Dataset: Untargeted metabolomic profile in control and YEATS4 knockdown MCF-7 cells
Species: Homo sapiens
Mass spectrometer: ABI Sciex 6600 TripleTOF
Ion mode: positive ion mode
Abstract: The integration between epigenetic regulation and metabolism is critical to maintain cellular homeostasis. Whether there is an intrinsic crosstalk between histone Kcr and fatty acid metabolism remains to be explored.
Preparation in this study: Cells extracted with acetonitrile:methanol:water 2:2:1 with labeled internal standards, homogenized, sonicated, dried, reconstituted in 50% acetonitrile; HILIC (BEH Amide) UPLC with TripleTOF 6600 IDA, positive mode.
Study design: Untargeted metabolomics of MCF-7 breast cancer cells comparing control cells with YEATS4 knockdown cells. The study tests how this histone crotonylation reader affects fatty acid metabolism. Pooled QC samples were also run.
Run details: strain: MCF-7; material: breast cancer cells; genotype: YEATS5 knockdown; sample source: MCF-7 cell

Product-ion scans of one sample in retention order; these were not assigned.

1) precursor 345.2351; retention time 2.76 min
{56.0470|0.50 / 73.0828|0.25 / 78.0432|0.25 / 79.9279|0.25 / 85.0301|0.50 / 86.0987|0.25 / 102.1170|0.25 / 102.8896|0.25 / 108.9317|0.25 / 109.0975|0.25 / 114.0824|0.25 / 125.0769|0.25 / 127.1190|0.25 / 132.9537|0.25 / 136.0668|0.25 / 159.9248|0.25 / 168.7939|0.25 / 172.0688|0.25 / 182.2208|0.25 / 186.8637|0.25 / 203.1472|0.25 / 207.7581|0.25 / 209.8396|0.25 / 210.1960|1.00 / 282.2021|0.50 / 300.2180|0.50 / 328.2094|0.50 / 345.2336|0.75}

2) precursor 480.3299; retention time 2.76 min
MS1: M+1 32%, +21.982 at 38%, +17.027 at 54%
{44.0504|0.02 / 57.0733|0.01 / 60.0815|0.01 / 69.0725|0.01 / 81.0728|0.01 / 83.0871|0.03 / 86.0974|0.02 / 95.0875|0.01 / 97.1002|0.01 / 104.1092|0.09 / 109.1034|0.01 / 121.1011|0.01 / 135.1193|0.02 / 149.1403|0.01 / 181.0332|0.01 / 184.0828|0.03 / 240.1093|0.03 / 265.2584|0.04 / 308.3050|0.03 / 339.3056|1.00}

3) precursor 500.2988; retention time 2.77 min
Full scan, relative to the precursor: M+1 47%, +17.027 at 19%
{79.0546|0.04 / 95.0861|0.07 / 104.1192|0.04 / 109.1048|0.04 / 111.0852|0.04 / 119.0928|0.04 / 121.0995|0.05 / 123.0841|0.04 / 129.0594|0.04 / 130.0833|0.02 / 131.0918|0.02 / 133.1044|0.02 / 135.1193|0.02 / 139.8817|0.02 / 145.1055|0.04 / 146.1298|0.02 / 149.1385|0.04 / 159.1190|0.04 / 163.1470|0.04 / 171.1226|0.04 / 201.1730|0.04 / 215.1475|0.04 / 308.3026|0.04 / 328.2832|0.04 / 339.3004|1.00 / 359.2785|0.25 / 360.1555|0.04 / 480.3653|0.22}

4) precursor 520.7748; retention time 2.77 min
{86.1013|0.02 / 104.1092|0.15 / 125.0046|0.02 / 131.1369|0.02 / 149.1351|0.01 / 149.9308|0.01 / 166.0644|0.01 / 168.9473|0.01 / 170.8579|0.01 / 184.0790|1.00 / 185.0833|0.04 / 188.1396|0.01 / 203.0811|0.01 / 206.0660|0.01 / 209.0606|0.01 / 212.7650|0.01 / 217.1993|0.01 / 232.1901|0.01 / 248.9456|0.01 / 318.7914|0.01 / 321.1191|0.01 / 325.8331|0.01 / 327.3214|0.01 / 423.1182|0.02 / 492.3658|0.03 / 502.3513|0.03 / 503.3503|0.03 / 510.3807|0.14}

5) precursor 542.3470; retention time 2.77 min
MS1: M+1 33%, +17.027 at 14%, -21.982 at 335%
{104.1120|0.06 / 125.0062|0.03 / 136.0635|0.08 / 137.0522|0.02 / 144.9938|0.02 / 155.8650|0.02 / 156.0036|0.02 / 171.9859|0.02 / 184.0790|1.00 / 198.8852|0.02 / 202.0530|0.02 / 205.9269|0.02 / 213.8528|0.02 / 222.9492|0.02 / 227.0091|0.02 / 240.0701|0.02 / 241.2583|0.02 / 244.9593|0.02 / 258.1086|0.02 / 263.7453|0.02 / 272.3156|0.02 / 284.0608|0.02 / 285.0328|0.02 / 405.3566|0.03 / 407.1497|0.06 / 430.4782|0.03 / 524.3303|0.05 / 542.3458|0.10}

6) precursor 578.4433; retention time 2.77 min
{104.1092|0.57 / 156.9829|0.03 / 166.1368|0.03 / 169.9150|0.03 / 184.0790|0.75 / 185.0833|0.05 / 187.9431|0.03 / 192.1666|0.03 / 196.8569|0.03 / 207.8573|0.05 / 226.0488|0.03 / 240.1115|0.03 / 247.2124|0.03 / 249.8911|0.03 / 255.7524|0.03 / 258.1335|0.05 / 260.0132|0.03 / 275.9595|0.03 / 291.0025|0.03 / 301.6882|0.03 / 316.3470|0.03 / 323.8448|0.03 / 342.1124|0.05 / 370.2400|0.05 / 447.7436|0.05 / 517.1754|0.05 / 560.4195|0.18 / 578.4378|1.00}

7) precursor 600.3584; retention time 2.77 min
{60.0804|0.05 / 86.0987|0.07 / 104.1092|1.00 / 132.9488|0.02 / 136.0652|0.02 / 137.0686|0.02 / 166.0716|0.02 / 182.0956|0.07 / 184.0790|0.69 / 184.9629|0.02 / 185.0795|0.05 / 186.0865|0.05 / 213.8795|0.02 / 225.0168|0.02 / 225.8333|0.02 / 239.2281|0.02 / 241.9792|0.02 / 244.0649|0.05 / 258.1245|0.02 / 262.0568|0.89 / 266.1105|0.02 / 272.0165|0.02 / 299.9965|0.02 / 339.3134|0.05 / 362.0970|0.12 / 560.4261|0.07 / 578.4513|0.23 / 582.4196|0.15}

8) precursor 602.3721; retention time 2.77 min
{86.1000|0.25 / 104.1106|0.67 / 140.0729|0.12 / 153.1973|0.12 / 182.0918|0.12 / 184.0809|0.49 / 186.0865|0.12 / 198.1466|0.12 / 206.0237|0.12 / 206.9183|0.12 / 211.1874|0.12 / 216.9674|0.12 / 256.0873|0.12 / 258.1132|0.12 / 262.0568|0.78 / 264.0604|0.62 / 304.1758|0.12 / 309.1372|0.12 / 312.0673|0.12 / 319.1628|0.12 / 327.3341|0.12 / 339.9713|0.12 / 341.3097|0.12 / 362.0970|0.25 / 485.2877|0.25 / 544.3638|0.37 / 582.4094|0.25 / 600.3583|1.00}

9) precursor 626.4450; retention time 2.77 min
{104.1092|0.43 / 125.0046|0.05 / 184.0790|0.48 / 185.0814|0.02 / 189.8630|0.02 / 191.0947|0.02 / 195.9057|0.02 / 209.1622|0.02 / 228.2729|0.02 / 228.9762|0.02 / 229.8895|0.02 / 247.0821|0.02 / 252.9954|0.02 / 253.1608|0.02 / 258.1177|0.05 / 262.0750|0.02 / 266.1082|0.05 / 266.7919|0.02 / 285.0091|0.05 / 334.0734|0.05 / 340.3004|0.05 / 344.0960|0.10 / 362.0863|0.42 / 508.6011|0.05 / 544.3638|0.05 / 602.3813|0.07 / 608.4326|0.12 / 626.4410|1.00}

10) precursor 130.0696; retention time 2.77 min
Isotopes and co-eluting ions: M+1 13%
{41.0414|0.33 / 42.9668|0.29 / 48.9231|0.29 / 50.0233|0.29 / 51.8942|0.29 / 56.0502|0.29 / 57.0712|0.67 / 62.0439|0.29 / 62.8892|0.29 / 63.0498|0.29 / 63.9030|0.29 / 64.9317|0.29 / 66.9435|0.29 / 70.0653|0.67 / 70.8865|0.29 / 72.0544|0.29 / 72.9831|0.29 / 74.0870|0.29 / 75.9812|0.29 / 77.0420|0.67 / 80.0612|0.29 / 82.0476|0.29 / 83.0499|0.33 / 84.0493|0.67 / 84.9692|0.33 / 95.0176|0.29 / 103.0536|0.67 / 130.0704|1.00}

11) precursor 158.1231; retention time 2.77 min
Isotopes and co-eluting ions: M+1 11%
{40.0446|0.10 / 41.0387|0.23 / 43.0202|0.10 / 43.9125|0.10 / 45.0362|0.10 / 46.0119|0.10 / 46.9624|0.10 / 47.9830|0.10 / 49.9428|0.10 / 54.0338|0.12 / 55.9061|0.10 / 57.0701|0.10 / 58.0639|0.10 / 71.0617|0.12 / 74.9374|0.12 / 78.9746|0.12 / 85.9813|0.12 / 102.0545|0.10 / 103.0579|0.23 / 114.0719|0.12 / 115.0587|0.23 / 117.0617|0.12 / 128.0540|0.12 / 130.0704|1.00 / 131.0693|0.12 / 135.1062|0.12 / 143.0761|0.12 / 150.8201|0.12}

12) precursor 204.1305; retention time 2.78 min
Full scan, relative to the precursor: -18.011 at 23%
{41.0396|0.03 / 43.0552|0.04 / 44.0504|0.04 / 44.9024|0.01 / 45.0334|0.07 / 47.9110|0.01 / 49.0500|0.01 / 52.9657|0.01 / 55.0551|0.01 / 69.0725|0.14 / 84.9575|0.01 / 86.0974|1.00 / 90.0579|0.03 / 96.0465|0.03 / 102.0602|0.01 / 111.0186|0.01 / 111.9579|0.01 / 112.1289|0.01 / 130.0608|0.01 / 131.0709|0.01 / 133.0574|0.01 / 133.9977|0.01 / 137.1492|0.01 / 144.0696|0.01 / 158.1189|0.04 / 159.0534|0.01 / 176.9944|0.01 / 187.0847|0.01}

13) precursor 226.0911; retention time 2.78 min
{45.0324|0.11 / 65.0404|0.06 / 67.0137|0.06 / 68.0160|0.06 / 69.0398|0.06 / 79.0558|0.06 / 81.0437|0.06 / 82.0336|0.06 / 83.0499|0.06 / 84.0455|0.06 / 86.1000|0.28 / 87.8945|0.06 / 92.0547|0.06 / 94.0475|0.06 / 95.0258|0.17 / 96.0465|0.06 / 97.0227|0.06 / 103.9773|0.06 / 107.0463|0.06 / 112.0530|1.00 / 114.0494|0.06 / 120.0563|0.11 / 123.0560|0.22 / 126.0454|0.06 / 133.9164|0.06 / 147.0572|0.11 / 151.0532|0.11 / 158.0836|0.06}

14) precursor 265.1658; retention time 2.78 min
{53.0261|0.06 / 56.0481|0.06 / 61.0099|0.06 / 68.0496|0.06 / 72.0842|0.11 / 73.0287|0.06 / 80.0511|0.06 / 82.0654|0.06 / 87.8800|0.06 / 88.0236|0.06 / 95.0258|0.06 / 103.0579|0.11 / 111.0171|0.06 / 112.8519|0.06 / 114.0569|0.11 / 118.0216|0.06 / 120.0825|1.00 / 120.9186|0.06 / 122.0774|0.06 / 130.0753|0.06 / 136.0668|0.49 / 137.8909|0.06 / 147.8251|0.06 / 153.1208|0.06 / 162.0235|0.06 / 196.9752|0.22 / 223.9850|0.31 / 251.9972|0.11}

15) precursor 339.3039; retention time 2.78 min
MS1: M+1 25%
{41.0405|0.67 / 57.0382|0.33 / 69.0725|0.67 / 72.9915|0.33 / 81.0678|0.33 / 82.9501|0.33 / 83.0858|1.00 / 95.0889|0.67 / 95.9776|0.33 / 97.1058|0.33 / 114.0284|0.33 / 120.0840|0.67 / 123.1168|0.33 / 125.0989|0.33 / 135.1176|0.33 / 136.0619|0.33 / 136.9518|0.33 / 139.9947|0.33 / 154.0369|0.33 / 156.0458|0.33 / 172.1204|0.33 / 179.0269|0.33 / 182.0899|0.33 / 226.1207|0.29 / 282.7123|0.33 / 290.1880|0.33 / 325.3285|0.33 / 339.3030|0.67}

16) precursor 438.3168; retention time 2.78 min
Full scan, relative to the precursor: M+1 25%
{40.0108|0.12 / 44.0504|0.35 / 89.0617|0.12 / 96.9203|0.12 / 97.1030|0.23 / 136.0652|0.23 / 142.0274|0.12 / 155.0222|0.23 / 156.8984|0.12 / 214.0049|0.12 / 223.7768|0.12 / 239.1608|0.12 / 266.2963|1.00 / 271.7014|0.12 / 284.3120|0.46 / 307.3163|0.12 / 310.0769|0.12 / 320.3112|0.10 / 321.8676|0.10 / 322.1197|0.10 / 324.3027|0.10 / 325.9980|0.10 / 363.1006|0.12 / 364.2852|0.23 / 369.1726|0.12 / 380.2691|0.12 / 415.9048|0.12 / 420.2986|0.23}

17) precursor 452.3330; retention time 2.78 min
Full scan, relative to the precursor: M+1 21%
{46.9239|0.02 / 52.9862|0.02 / 60.0793|0.02 / 78.0171|0.02 / 83.0845|0.02 / 86.0987|0.09 / 91.1186|0.02 / 97.0988|0.02 / 104.1077|0.32 / 110.0758|0.04 / 125.0046|0.06 / 136.0635|0.07 / 166.0698|0.02 / 178.8502|0.02 / 181.0295|0.11 / 184.0790|0.11 / 192.1043|0.02 / 240.1093|0.14 / 260.2649|0.02 / 266.2940|0.04 / 269.2745|0.02 / 275.7307|0.02 / 280.3142|0.02 / 283.9211|0.02 / 284.3072|0.02 / 298.3314|0.02 / 311.2683|0.04 / 452.3379|1.00}

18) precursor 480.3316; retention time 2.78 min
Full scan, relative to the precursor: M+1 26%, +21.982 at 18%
{44.0504|0.04 / 81.0716|0.01 / 83.0871|0.03 / 95.0861|0.01 / 97.1030|0.03 / 104.1092|0.03 / 111.1208|0.01 / 121.1088|0.01 / 135.1193|0.02 / 184.0809|0.03 / 247.2500|0.01 / 265.2675|0.02 / 308.3050|0.02 / 339.3004|1.00 / 452.3349|0.01}

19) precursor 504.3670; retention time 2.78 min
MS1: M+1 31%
{67.0574|0.04 / 69.0737|0.04 / 79.0546|0.02 / 81.0690|0.04 / 86.0987|0.06 / 97.1016|0.06 / 129.0323|0.02 / 133.0914|0.02 / 135.1225|0.02 / 137.0670|0.02 / 147.9584|0.02 / 150.1374|0.02 / 151.0635|0.02 / 155.0345|0.04 / 164.0080|0.04 / 181.0351|0.02 / 184.0714|0.02 / 185.0431|0.04 / 258.0680|0.06 / 265.2675|0.04 / 339.0727|0.06 / 339.3004|1.00 / 363.2988|0.19 / 384.0990|0.04 / 445.2818|0.06 / 461.2859|0.06 / 480.3684|0.10 / 504.3629|0.38}

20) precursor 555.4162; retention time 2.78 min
{44.0504|0.07 / 45.0437|0.03 / 71.0665|0.03 / 86.1000|0.03 / 104.1063|0.03 / 122.0820|0.03 / 133.0574|0.03 / 136.0684|0.03 / 163.0071|0.03 / 183.7854|0.03 / 184.0809|1.00 / 187.1366|0.03 / 285.8686|0.03 / 333.8834|0.03 / 363.3041|0.03 / 366.2943|0.03 / 406.2852|0.03 / 410.8018|0.03 / 420.3303|0.03 / 457.1990|0.03 / 458.2123|0.03 / 461.2648|0.03 / 464.2214|0.03 / 477.8736|0.03 / 504.3692|0.10 / 509.2764|0.03 / 519.2772|0.07 / 555.4103|0.07}

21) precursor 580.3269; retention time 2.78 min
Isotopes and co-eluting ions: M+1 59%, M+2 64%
{58.0103|0.05 / 65.0676|0.05 / 104.1106|1.00 / 112.8847|0.05 / 124.0840|0.05 / 134.1360|0.05 / 135.9553|0.05 / 136.8236|0.05 / 138.8265|0.05 / 159.8839|0.05 / 184.0752|0.18 / 185.0814|0.09 / 240.1158|0.05 / 242.0295|0.09 / 345.4216|0.05 / 348.8360|0.05 / 418.8679|0.05 / 439.3321|0.05 / 457.2081|0.05 / 488.2892|0.05 / 504.2966|0.05 / 504.5775|0.05 / 505.7273|0.05 / 517.2968|0.05 / 522.3723|0.05 / 544.3245|0.09 / 562.3308|0.09 / 562.4507|0.09}

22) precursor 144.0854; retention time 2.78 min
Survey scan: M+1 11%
{40.9344|0.03 / 42.0350|0.04 / 45.0475|0.04 / 55.0301|0.04 / 63.0108|0.04 / 65.0416|0.15 / 66.0326|0.04 / 70.0725|0.04 / 71.0582|0.04 / 75.0847|0.04 / 77.0409|0.15 / 78.0309|0.04 / 89.0406|0.07 / 90.0486|0.19 / 91.0543|0.42 / 103.0594|0.19 / 104.0505|0.07 / 110.0391|0.04 / 115.0603|1.00 / 116.0665|0.11 / 117.0725|0.78 / 118.0767|0.07 / 118.8997|0.04 / 127.0589|0.33 / 128.0621|0.11 / 129.0708|0.04 / 142.0744|0.07 / 144.0849|0.75}

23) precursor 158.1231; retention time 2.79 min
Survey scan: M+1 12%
{41.0387|0.48 / 43.0424|0.16 / 44.0514|0.32 / 45.0334|0.16 / 46.0043|0.16 / 69.0726|0.32 / 70.0689|0.16 / 74.9326|0.16 / 77.0372|0.32 / 86.1001|0.48 / 91.0489|0.16 / 92.8845|0.16 / 98.9789|0.16 / 103.0566|0.32 / 111.8480|0.16 / 112.0249|0.16 / 115.0648|0.16 / 116.0513|0.16 / 117.0694|0.64 / 118.0630|0.16 / 128.0509|0.32 / 130.0690|1.00 / 131.0694|0.16 / 133.8449|0.16 / 141.0544|0.16 / 143.0762|0.48 / 144.0917|0.32 / 152.0654|0.16}

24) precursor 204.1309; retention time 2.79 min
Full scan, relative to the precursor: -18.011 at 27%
{43.0562|0.01 / 44.0495|0.07 / 45.0343|0.11 / 69.0714|0.07 / 86.1001|1.00 / 112.1186|0.01 / 130.0690|0.01 / 131.0759|0.01 / 132.1109|0.01 / 158.1244|0.02}

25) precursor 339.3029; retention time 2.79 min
{57.0712|0.08 / 58.0232|0.08 / 67.0552|0.08 / 69.0737|0.23 / 79.0547|0.08 / 80.0927|0.08 / 81.0679|0.08 / 83.0833|0.16 / 86.0974|1.00 / 91.8984|0.08 / 93.0688|0.08 / 97.1059|0.08 / 107.0856|0.08 / 109.1093|0.16 / 121.0996|0.08 / 163.1508|0.08 / 179.0421|0.08 / 182.0939|0.08 / 199.9789|0.07 / 200.9958|0.07 / 203.9634|0.07 / 215.1972|0.08 / 256.9474|0.08 / 260.9457|0.08 / 261.9933|0.08 / 271.0094|0.08 / 285.0497|0.08 / 333.6577|0.08}

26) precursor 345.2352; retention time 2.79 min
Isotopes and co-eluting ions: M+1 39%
{56.0471|0.40 / 81.0590|0.20 / 83.0884|0.20 / 88.0237|0.20 / 90.0433|0.40 / 93.9032|0.20 / 98.9887|0.20 / 100.0401|0.20 / 111.1223|0.20 / 113.0387|0.20 / 175.1577|0.20 / 210.1880|1.00 / 211.1080|0.20 / 227.1618|0.20 / 237.0596|0.20 / 244.1486|0.20 / 258.7844|0.20 / 260.0928|0.20 / 260.9957|0.20 / 265.1740|0.20 / 266.2254|0.20 / 282.1930|0.80 / 283.1688|0.20 / 288.2332|0.20 / 292.1787|0.20 / 294.3616|0.20 / 300.2013|0.20 / 302.1133|0.20}

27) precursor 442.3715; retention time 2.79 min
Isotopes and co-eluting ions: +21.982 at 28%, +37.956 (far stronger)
{52.0239|0.09 / 73.9964|0.09 / 83.0872|0.09 / 85.0302|0.51 / 96.9135|0.09 / 97.1017|0.09 / 136.0636|0.09 / 145.0532|0.18 / 156.8457|0.09 / 175.8782|0.09 / 228.0184|0.09 / 248.1194|0.09 / 297.3252|0.09 / 306.9964|0.09 / 317.7637|0.09 / 318.7741|0.08 / 321.1648|0.08 / 323.0085|0.08 / 323.7970|0.08 / 324.7689|0.09 / 339.7436|0.09 / 348.1201|0.09 / 351.7718|0.09 / 361.8380|0.09 / 371.0656|0.18 / 397.6833|0.09 / 416.1489|0.09 / 442.3689|1.00}

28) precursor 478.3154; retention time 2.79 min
{44.0514|0.04 / 62.9149|0.04 / 67.0563|0.04 / 74.0072|0.04 / 80.9490|0.07 / 81.0729|0.04 / 86.0974|0.07 / 97.1031|0.11 / 110.9135|0.04 / 119.0929|0.04 / 121.1058|0.04 / 123.1169|0.04 / 125.0063|0.04 / 133.1029|0.04 / 136.0522|0.04 / 151.1086|0.04 / 153.0305|0.04 / 159.1209|0.04 / 161.1304|0.04 / 163.0323|0.04 / 173.1436|0.04 / 189.1628|0.04 / 209.1299|0.04 / 240.0965|0.04 / 306.2999|0.07 / 337.2872|1.00 / 419.2941|0.07 / 442.3659|0.07}

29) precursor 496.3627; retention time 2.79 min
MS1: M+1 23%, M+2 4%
{86.0987|0.02 / 104.1107|0.37 / 184.0811|1.00 / 258.1179|0.01 / 313.2877|0.01 / 478.3504|0.06 / 496.3629|0.29}

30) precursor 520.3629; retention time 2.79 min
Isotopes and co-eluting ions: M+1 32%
{86.0987|0.04 / 104.1107|0.22 / 125.0047|0.01 / 184.0811|1.00 / 258.1134|0.01 / 492.3570|0.02 / 502.3423|0.03 / 510.3748|0.09}

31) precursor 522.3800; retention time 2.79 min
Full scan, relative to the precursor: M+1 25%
{60.0816|0.01 / 86.0974|0.03 / 104.1107|0.72 / 184.0811|1.00 / 258.1157|0.02 / 339.3008|0.02 / 504.3634|0.12 / 522.3760|0.87}

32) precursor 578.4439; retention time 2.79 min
{86.1001|0.02 / 104.1107|0.45 / 184.0811|0.43 / 258.1202|0.02 / 339.3034|0.02 / 504.3634|0.21 / 520.7551|0.01 / 522.3696|1.00 / 560.4300|0.01 / 578.4485|0.08}

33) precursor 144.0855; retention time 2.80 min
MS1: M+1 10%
{45.9462|0.06 / 50.0661|0.06 / 53.8924|0.06 / 54.0348|0.07 / 58.0832|0.06 / 62.9729|0.06 / 63.0867|0.06 / 65.0450|0.07 / 70.0631|0.07 / 77.0446|0.07 / 87.0691|0.07 / 91.0597|0.22 / 98.0652|0.07 / 102.0518|0.07 / 103.0580|0.22 / 115.0573|0.82 / 116.0559|0.07 / 116.9083|0.07 / 117.0740|0.70 / 118.0691|0.07 / 126.0424|0.07 / 127.0605|0.22 / 128.0509|0.15 / 129.0548|0.07 / 129.8527|0.07 / 130.1684|0.07 / 142.0694|0.15 / 144.0849|1.00}

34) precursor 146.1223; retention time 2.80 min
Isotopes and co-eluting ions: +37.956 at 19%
{43.0184|0.58 / 45.0598|0.01 / 58.0682|0.01 / 60.0827|0.03 / 87.0468|1.00}

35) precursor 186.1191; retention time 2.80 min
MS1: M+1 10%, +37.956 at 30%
{41.0297|0.20 / 43.0571|0.40 / 45.0334|0.20 / 74.9326|0.20 / 77.0372|0.20 / 80.0524|0.20 / 84.0430|0.20 / 86.0961|0.60 / 87.0428|1.00 / 110.1290|0.17 / 121.0208|0.17 / 123.0842|0.17 / 125.8925|0.17 / 129.0420|0.17 / 132.0059|0.17 / 132.8922|0.17 / 134.0190|0.17 / 135.8244|0.17 / 140.0531|0.17 / 141.0377|0.20 / 142.1381|0.17 / 143.0661|0.17 / 143.8269|0.17 / 148.1124|0.17 / 150.8841|0.17 / 165.8274|0.20 / 167.1784|0.20 / 171.7870|0.20}

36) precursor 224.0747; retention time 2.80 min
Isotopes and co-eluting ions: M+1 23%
{41.0387|0.21 / 42.9198|0.21 / 55.0176|1.00 / 59.0555|0.25 / 70.9623|0.25 / 72.0473|0.25 / 80.0524|0.25 / 82.0286|0.25 / 84.0507|0.25 / 90.0366|0.25 / 96.0149|0.25 / 103.9788|0.25 / 110.0273|0.75 / 112.0413|0.25 / 113.0431|0.25 / 121.0409|0.25 / 126.0518|0.25 / 135.0573|0.25 / 137.0358|0.25 / 149.0289|0.25 / 150.0308|0.25 / 162.0183|0.21 / 163.0629|0.25 / 165.1440|0.25 / 166.0646|0.21 / 168.0044|0.21 / 169.9573|0.21 / 214.1861|0.25}

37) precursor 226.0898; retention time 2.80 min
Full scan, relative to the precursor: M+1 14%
{59.0490|0.02 / 67.0299|0.04 / 69.0480|0.04 / 73.0312|0.02 / 77.0384|0.04 / 79.0572|0.04 / 81.0413|0.02 / 82.0286|0.02 / 89.0618|0.02 / 94.0394|0.07 / 95.0301|0.22 / 97.0851|0.02 / 107.0522|0.04 / 109.0902|0.02 / 112.0532|1.00 / 119.0668|0.02 / 120.0441|0.04 / 122.0262|0.02 / 123.0546|0.09 / 124.0575|0.02 / 147.0573|0.04 / 148.0269|0.02 / 151.0585|0.02 / 152.0706|0.02 / 155.8476|0.02 / 170.1076|0.02 / 190.0763|0.02 / 192.0460|0.04}

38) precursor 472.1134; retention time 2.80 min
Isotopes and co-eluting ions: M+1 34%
{68.9897|0.25 / 99.0642|0.25 / 112.0532|0.75 / 120.0457|0.25 / 123.0592|0.50 / 133.0656|0.25 / 140.0248|0.50 / 141.8132|0.25 / 142.0409|0.50 / 144.1052|0.25 / 148.1945|0.25 / 151.0602|0.25 / 152.0498|0.25 / 152.1642|0.25 / 155.0329|1.00 / 166.0139|0.25 / 170.0343|0.25 / 183.0262|0.25 / 200.0545|0.25 / 213.0051|0.25 / 215.0611|0.25 / 217.0173|0.25 / 228.0523|0.75 / 243.0518|0.25 / 245.0651|0.75 / 245.7696|0.25 / 258.0367|0.25 / 296.0736|0.50}

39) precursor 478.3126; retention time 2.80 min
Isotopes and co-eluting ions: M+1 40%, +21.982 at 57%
{44.0495|0.07 / 49.0658|0.02 / 81.0755|0.05 / 86.0974|0.09 / 90.1007|0.02 / 104.1107|0.05 / 107.0900|0.02 / 119.0852|0.02 / 123.1216|0.02 / 133.1062|0.02 / 135.1243|0.02 / 136.0571|0.02 / 137.1379|0.02 / 142.0074|0.02 / 149.1009|0.02 / 151.1552|0.05 / 153.1105|0.02 / 155.0294|0.05 / 175.1465|0.02 / 181.0826|0.05 / 184.0734|0.02 / 184.8981|0.02 / 192.9430|0.02 / 193.1578|0.02 / 202.1211|0.05 / 263.2460|0.05 / 337.2898|1.00 / 419.2653|0.05}

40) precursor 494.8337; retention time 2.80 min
{60.0816|0.02 / 86.0987|0.05 / 98.9859|0.01 / 104.1093|0.16 / 105.1111|0.02 / 125.0047|0.02 / 184.0811|1.00 / 185.0777|0.16 / 311.2662|0.01 / 337.2872|0.02 / 476.3208|0.02 / 477.3335|0.02}

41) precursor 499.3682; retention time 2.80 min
{42.9383|0.02 / 44.0495|0.02 / 55.0510|0.02 / 60.0838|0.02 / 62.0838|0.02 / 72.0831|0.05 / 80.0965|0.02 / 86.1001|0.07 / 87.1005|0.02 / 90.0193|0.02 / 104.1093|0.25 / 105.1140|0.17 / 106.1120|0.07 / 125.0063|0.05 / 133.0624|0.05 / 136.0636|0.05 / 166.0682|0.02 / 184.0811|1.00 / 185.0796|0.30 / 186.0848|0.23 / 187.0926|0.05 / 241.2935|0.02 / 259.1259|0.05 / 280.8889|0.02 / 288.9328|0.02 / 481.3520|0.10 / 494.3423|0.05 / 495.3521|0.05}

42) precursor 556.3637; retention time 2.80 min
{44.0504|0.24 / 62.0617|0.09 / 104.1078|1.00 / 109.1049|0.09 / 125.0016|0.09 / 143.0897|0.05 / 180.0439|0.05 / 184.0753|0.96 / 184.7853|0.05 / 185.0777|0.05 / 197.1431|0.05 / 202.9531|0.05 / 209.1970|0.05 / 229.2551|0.05 / 230.1113|0.05 / 232.0169|0.05 / 240.1095|0.05 / 244.0300|0.05 / 248.0353|0.05 / 258.1134|0.05 / 290.8781|0.05 / 291.2210|0.05 / 307.2402|0.09 / 325.2806|0.09 / 415.3379|0.52 / 490.3632|0.09 / 508.3639|0.48 / 538.3608|0.09}

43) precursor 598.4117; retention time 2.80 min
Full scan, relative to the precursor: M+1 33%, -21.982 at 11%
{60.0805|0.03 / 86.0961|0.03 / 104.1107|0.71 / 105.0521|0.02 / 131.0131|0.02 / 136.0702|0.02 / 152.8063|0.02 / 159.9925|0.02 / 166.0682|0.02 / 176.0740|0.02 / 181.0126|0.03 / 184.0772|0.60 / 210.0719|0.02 / 244.0278|0.02 / 258.1292|0.02 / 262.0548|0.03 / 266.1016|0.02 / 288.0639|0.02 / 294.2001|0.02 / 314.1141|0.02 / 316.6924|0.02 / 323.9159|0.02 / 344.0807|0.02 / 362.0840|0.05 / 402.1152|0.02 / 415.3437|0.09 / 580.3970|0.13 / 598.4045|1.00}

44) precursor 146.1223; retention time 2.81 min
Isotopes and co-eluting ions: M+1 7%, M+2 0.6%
{43.0203|0.46 / 60.0828|0.09 / 87.0469|1.00}

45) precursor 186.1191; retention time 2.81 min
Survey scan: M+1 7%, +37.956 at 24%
{43.0213|0.06 / 43.9154|0.03 / 55.0531|0.03 / 57.0703|0.03 / 67.9478|0.03 / 69.0704|0.06 / 86.1002|0.06 / 87.0456|1.00 / 93.0609|0.03 / 104.9529|0.03 / 107.9485|0.03 / 122.0637|0.03 / 122.1647|0.03 / 122.8803|0.03 / 125.8848|0.03 / 126.0899|0.03 / 128.0703|0.03 / 128.8603|0.03 / 131.8479|0.03 / 132.1160|0.03 / 132.8811|0.03 / 133.1080|0.03 / 134.8633|0.03 / 135.0233|0.03 / 136.0803|0.03 / 138.0564|0.03 / 165.0594|0.03 / 177.9909|0.03}

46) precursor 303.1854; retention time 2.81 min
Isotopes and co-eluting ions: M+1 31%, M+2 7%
{44.9628|0.08 / 56.0566|0.16 / 67.0576|0.08 / 69.0762|0.08 / 95.0891|0.16 / 97.0133|0.60 / 98.0862|0.08 / 99.0308|0.16 / 101.9980|0.08 / 106.9492|0.08 / 107.0873|0.08 / 112.0549|0.08 / 113.0463|0.16 / 116.0394|0.08 / 118.0036|0.08 / 119.0885|0.08 / 121.1091|0.16 / 124.0327|0.08 / 137.0460|0.24 / 163.1206|0.24 / 179.0932|0.16 / 182.1644|0.54 / 199.1812|0.24 / 223.1199|0.24 / 240.1492|1.00 / 258.1703|0.16 / 286.1570|0.32 / 303.1897|0.16}

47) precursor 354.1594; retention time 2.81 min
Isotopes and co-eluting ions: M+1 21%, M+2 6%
{59.9467|0.12 / 94.0682|0.12 / 124.0827|0.24 / 128.1482|0.12 / 130.0692|0.36 / 134.0664|0.12 / 143.8356|0.12 / 146.0691|0.12 / 149.0806|0.12 / 150.0603|0.48 / 152.0726|1.00 / 157.0643|0.12 / 158.0929|0.12 / 159.1017|0.24 / 163.0901|0.12 / 171.0330|0.12 / 182.0904|0.12 / 207.0867|0.24 / 225.0954|0.48 / 249.1104|0.24 / 263.1279|0.24 / 267.1348|0.24 / 275.1321|0.36 / 279.1234|0.24 / 281.1486|0.36 / 292.1456|0.24 / 293.1530|0.24 / 310.1544|0.24}

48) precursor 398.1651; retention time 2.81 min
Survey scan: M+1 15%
{97.0410|0.05 / 99.0881|0.05 / 113.0463|0.05 / 119.0394|0.05 / 133.0189|0.05 / 136.0672|1.00 / 145.0636|0.05 / 150.0638|0.05 / 165.1696|0.05 / 168.0594|0.05 / 177.1501|0.05 / 191.8244|0.05 / 195.2085|0.05 / 197.1750|0.05 / 207.0887|0.10 / 213.0260|0.05 / 234.2920|0.05 / 272.1610|0.05 / 281.1227|0.05 / 297.0422|0.05 / 297.8882|0.10 / 300.7378|0.05 / 322.6657|0.05 / 323.6965|0.05 / 327.2359|0.05 / 337.1433|0.05 / 355.8063|0.05 / 357.0932|0.05}

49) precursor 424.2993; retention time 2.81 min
{44.0496|0.67 / 45.0344|0.33 / 136.0672|0.33 / 163.1565|0.33 / 217.1502|0.33 / 238.2798|0.33 / 239.1832|0.33 / 252.2791|1.00 / 262.2327|0.33 / 270.2909|0.67 / 280.2585|0.29 / 281.2287|0.29 / 282.8407|0.29 / 283.0157|0.29 / 283.2687|0.29 / 286.0262|0.29 / 286.8111|0.29 / 287.2159|0.29 / 287.9619|0.29 / 310.8206|0.29 / 321.0269|0.29 / 322.3654|0.29 / 362.8098|0.33 / 364.2674|0.33 / 385.8373|0.33 / 395.3724|0.33 / 406.2863|0.33 / 424.2997|0.67}

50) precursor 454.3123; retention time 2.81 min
{57.0734|0.07 / 59.0534|0.04 / 71.0892|0.07 / 85.1029|0.04 / 87.0574|0.07 / 99.1175|0.04 / 109.1051|0.04 / 116.8493|0.04 / 121.1061|0.07 / 133.0643|0.31 / 137.1348|0.04 / 138.8518|0.04 / 173.0625|0.07 / 184.0852|0.07 / 190.0902|0.04 / 219.0576|0.04 / 221.2262|0.04 / 239.2375|0.04 / 252.1206|0.04 / 252.2791|0.04 / 257.2498|0.07 / 265.2660|0.04 / 282.2926|0.04 / 288.2028|0.04 / 294.0416|0.04 / 294.2874|0.15 / 304.2453|0.04 / 313.2883|1.00}

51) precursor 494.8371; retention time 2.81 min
{60.0817|0.02 / 86.0989|0.03 / 104.1095|0.10 / 105.1113|0.01 / 125.0018|0.02 / 184.0795|1.00 / 185.0819|0.10 / 476.3370|0.01 / 477.3375|0.02}
